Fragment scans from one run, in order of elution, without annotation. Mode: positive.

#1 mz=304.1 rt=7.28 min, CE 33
**DOMINANT [above 30% of base peak]** 286.9
**INTERMEDIATE [5-30%]** 198.9

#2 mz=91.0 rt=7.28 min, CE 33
**DOMINANT [above 30% of base peak]** 90.8
**INTERMEDIATE [5-30%]** 72.9
**MINOR [below 5%]** 61.9, 71.9

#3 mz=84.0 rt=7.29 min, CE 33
**DOMINANT [above 30% of base peak]** 83.8
**INTERMEDIATE [5-30%]** 83.2

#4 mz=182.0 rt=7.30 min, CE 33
**DOMINANT [above 30% of base peak]** 132.9, 134.0, 135.0
**INTERMEDIATE [5-30%]** 136.0, 163.2, 163.9

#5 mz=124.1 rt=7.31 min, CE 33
**DOMINANT [above 30% of base peak]** 106.9, 124.0
**INTERMEDIATE [5-30%]** 67.9
**MINOR [below 5%]** 106.0

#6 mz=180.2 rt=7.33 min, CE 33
**DOMINANT [above 30% of base peak]** 133.0, 134.0, 163.0
**INTERMEDIATE [5-30%]** 132.0, 135.1, 160.9, 162.0
**MINOR [below 5%]** 150.9

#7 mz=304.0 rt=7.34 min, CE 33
**DOMINANT [above 30% of base peak]** 286.9
**INTERMEDIATE [5-30%]** 199.2, 285.4

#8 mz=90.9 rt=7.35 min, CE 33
**DOMINANT [above 30% of base peak]** 90.9
**INTERMEDIATE [5-30%]** 73.0
**MINOR [below 5%]** 60.9, 61.9

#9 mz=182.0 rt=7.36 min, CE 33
**DOMINANT [above 30% of base peak]** 132.9, 134.0, 135.0
**INTERMEDIATE [5-30%]** 135.9, 163.3, 164.0

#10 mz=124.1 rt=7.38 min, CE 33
**DOMINANT [above 30% of base peak]** 106.8, 123.9
**INTERMEDIATE [5-30%]** 106.1
**MINOR [below 5%]** 67.9

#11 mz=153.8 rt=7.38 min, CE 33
**DOMINANT [above 30% of base peak]** 135.8
**INTERMEDIATE [5-30%]** 106.9, 125.0, 135.2, 153.9
**MINOR [below 5%]** 109.0

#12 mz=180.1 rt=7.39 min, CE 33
**DOMINANT [above 30% of base peak]** 133.0, 134.0, 163.1
**INTERMEDIATE [5-30%]** 132.2, 135.2, 160.9, 162.0

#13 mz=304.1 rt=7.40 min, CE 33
**DOMINANT [above 30% of base peak]** 286.9
**INTERMEDIATE [5-30%]** 199.0

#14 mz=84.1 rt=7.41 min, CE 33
**DOMINANT [above 30% of base peak]** 83.9
**MINOR [below 5%]** 83.0

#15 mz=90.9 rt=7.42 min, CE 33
**DOMINANT [above 30% of base peak]** 90.9
**INTERMEDIATE [5-30%]** 72.9
**MINOR [below 5%]** 60.9, 61.9

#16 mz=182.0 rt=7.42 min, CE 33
**DOMINANT [above 30% of base peak]** 132.9, 133.9, 135.0
**INTERMEDIATE [5-30%]** 135.9, 163.3, 163.9

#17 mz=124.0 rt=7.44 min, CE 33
**DOMINANT [above 30% of base peak]** 107.0, 123.9
**INTERMEDIATE [5-30%]** 67.9, 106.1

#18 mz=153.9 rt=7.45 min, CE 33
**DOMINANT [above 30% of base peak]** 135.7
**INTERMEDIATE [5-30%]** 106.8, 135.0
**MINOR [below 5%]** 108.9, 124.9, 154.0

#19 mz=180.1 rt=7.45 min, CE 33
**DOMINANT [above 30% of base peak]** 133.1, 134.0, 163.1
**INTERMEDIATE [5-30%]** 132.0, 135.1, 151.0, 161.1, 162.2

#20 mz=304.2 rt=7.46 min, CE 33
**DOMINANT [above 30% of base peak]** 286.8
**INTERMEDIATE [5-30%]** 199.2

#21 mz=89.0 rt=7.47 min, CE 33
**DOMINANT [above 30% of base peak]** 88.8
**INTERMEDIATE [5-30%]** 60.8

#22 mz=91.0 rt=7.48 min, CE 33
**DOMINANT [above 30% of base peak]** 90.9
**INTERMEDIATE [5-30%]** 72.9
**MINOR [below 5%]** 61.9, 72.0

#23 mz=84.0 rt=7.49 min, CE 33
**DOMINANT [above 30% of base peak]** 83.8
**MINOR [below 5%]** 64.9

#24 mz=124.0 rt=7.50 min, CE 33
**DOMINANT [above 30% of base peak]** 106.9, 123.9
**INTERMEDIATE [5-30%]** 67.8
**MINOR [below 5%]** 106.0

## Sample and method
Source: Nicotiana tabacum
Material: leaf
Method: LC-MS positive ion mode, Thermo LTQ
Strain: White Burley
Data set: M-CMV infected Nicotiana tabacum
